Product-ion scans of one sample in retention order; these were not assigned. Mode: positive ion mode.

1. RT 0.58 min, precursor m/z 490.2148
86.0971 / 18
145.0632 / 15
167.0840 / 16
189.0870 / 34
203.1027 / 100
204.1061 / 16
217.0812 / 33
217.1185 / 17
274.1432 / 16
288.1180 / 25

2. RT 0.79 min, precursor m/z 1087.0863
120.0773 / 4
166.0866 / 16
512.1907 / 4
554.1790 / 2
921.6361 / 2
922.0096 / 100
922.3179 / 3
923.0133 / 16
923.1301 / 2
924.0145 / 4

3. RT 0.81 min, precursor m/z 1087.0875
120.0791 / 7
166.0854 / 15
167.0869 / 3
469.2820 / 2
472.2841 / 2
508.2348 / 2
922.0083 / 100
923.0090 / 14
923.1522 / 2
925.0084 / 2

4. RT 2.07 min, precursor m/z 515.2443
155.0822 / 37
169.0943 / 20
178.0506 / 14
186.1216 / 32
205.0824 / 27
243.0980 / 14
274.0861 / 13
284.1136 / 15
302.1325 / 100
303.1342 / 15

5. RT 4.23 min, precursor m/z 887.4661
229.1541 / 10
337.2231 / 17
365.2153 / 24
480.2820 / 23
481.2910 / 11
534.2615 / 9
627.3544 / 11
773.4064 / 9
790.4022 / 7
887.4631 / 100

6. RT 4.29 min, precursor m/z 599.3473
116.0658 / 23
217.1338 / 35
229.1553 / 34
230.1114 / 20
245.1313 / 30
340.1303 / 17
360.1917 / 100
361.1929 / 24
365.2207 / 18
459.2002 / 20

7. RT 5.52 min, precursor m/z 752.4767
266.1506 / 100
266.7930 / 4
267.1546 / 38
267.2023 / 5
268.1661 / 4
284.1564 / 12
393.7305 / 11
478.8000 / 4
509.3058 / 11
510.3185 / 5

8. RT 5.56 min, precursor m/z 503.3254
119.0489 / 10
204.8241 / 11
216.9183 / 11
244.1691 / 100
244.2214 / 10
245.1716 / 11
245.2289 / 12
260.1631 / 65
261.1623 / 13
415.2801 / 15

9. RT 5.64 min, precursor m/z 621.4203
136.8889 / 10
164.0402 / 10
242.0113 / 11
243.1166 / 10
249.0761 / 13
294.1544 / 12
455.9846 / 10
475.2740 / 11
540.0530 / 14
621.4149 / 100

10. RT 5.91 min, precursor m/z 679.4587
86.0959 / 10
132.9979 / 11
168.0129 / 9
206.9806 / 8
215.0952 / 8
284.1891 / 9
419.2311 / 8
526.5107 / 11
583.9911 / 9
679.4565 / 100

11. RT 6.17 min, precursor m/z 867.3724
229.1610 / 3
304.1634 / 3
327.9293 / 3
437.1900 / 3
452.9634 / 4
453.1676 / 100
453.2326 / 3
454.1731 / 34
455.1686 / 10
456.1687 / 3

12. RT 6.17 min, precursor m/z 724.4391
102.0902 / 6
307.1906 / 6
437.1937 / 100
438.2004 / 31
439.2057 / 18
441.3698 / 6
452.9592 / 8
453.1618 / 18
480.8947 / 6
522.0324 / 8

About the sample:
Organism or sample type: Pseudomonas aeruginosa
Acquired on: maXis
Preparation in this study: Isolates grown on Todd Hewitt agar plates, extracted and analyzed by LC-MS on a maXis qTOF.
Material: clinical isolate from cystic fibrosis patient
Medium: Todd Hewitt agar
Study: CF Strains Todd Hewitt Agar
Keywords: Cystic fibrosis, bacterial isolates
